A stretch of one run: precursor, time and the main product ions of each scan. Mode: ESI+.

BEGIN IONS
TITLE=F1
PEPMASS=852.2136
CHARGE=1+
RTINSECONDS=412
653.131 19
637.135 17
492.105 100
491.098 12
476.110 63
475.103 11
473.087 47
455.075 14
312.063 45
311.055 7
294.052 24
293.045 11
165.055 11
163.039 18
END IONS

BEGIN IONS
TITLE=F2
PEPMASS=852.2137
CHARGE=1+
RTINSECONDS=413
653.128 21
637.128 10
492.105 100
491.098 18
476.110 29
475.103 10
473.086 45
455.075 17
312.062 34
294.053 21
293.044 8
165.055 11
163.039 20
147.044 8
END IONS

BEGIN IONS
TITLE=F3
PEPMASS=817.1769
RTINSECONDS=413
653.129 59
637.133 48
492.105 100
491.097 73
476.110 59
475.102 79
473.086 28
455.075 24
335.258 6
313.274 9
312.063 48
311.055 17
294.052 18
163.039 14
END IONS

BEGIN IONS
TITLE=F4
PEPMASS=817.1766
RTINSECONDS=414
653.129 38
637.132 27
492.105 100
491.097 61
476.111 22
475.104 18
473.087 27
455.079 12
335.259 8
313.273 14
312.063 28
311.056 10
294.053 11
163.039 13
END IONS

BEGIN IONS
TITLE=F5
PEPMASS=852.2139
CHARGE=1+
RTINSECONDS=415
653.128 15
637.131 12
492.105 100
491.094 19
476.112 31
475.102 12
473.087 41
455.073 15
312.062 35
294.052 24
293.045 8
165.055 13
163.039 27
147.044 9
END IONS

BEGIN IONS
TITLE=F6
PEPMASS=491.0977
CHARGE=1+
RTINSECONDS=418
491.098 47
330.074 21
312.063 64
311.055 100
283.063 14
263.319 6
206.171 6
167.964 6
66.919 5
52.911 5
END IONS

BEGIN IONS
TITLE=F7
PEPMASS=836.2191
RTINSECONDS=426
637.135 47
575.498 9
476.179 5
476.110 100
475.102 14
473.087 48
455.075 11
337.271 8
335.257 8
314.276 7
313.274 18
312.063 17
294.052 13
165.054 8
END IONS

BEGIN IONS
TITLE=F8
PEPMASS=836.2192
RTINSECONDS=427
637.133 59
575.498 30
573.485 10
476.110 100
475.105 10
473.086 54
455.076 11
337.272 18
336.868 11
336.261 12
335.259 19
314.277 12
313.274 59
312.063 21
END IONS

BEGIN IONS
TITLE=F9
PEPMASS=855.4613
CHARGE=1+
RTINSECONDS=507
855.460 100
745.835 5
618.267 6
617.232 10
599.219 77
595.249 19
577.236 80
335.259 13
317.179 10
313.273 14
300.991 18
282.979 25
264.970 10
184.074 5
END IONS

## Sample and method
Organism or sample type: Zamioculcas zamiifolia
MS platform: Orbitrap Fusion
Sample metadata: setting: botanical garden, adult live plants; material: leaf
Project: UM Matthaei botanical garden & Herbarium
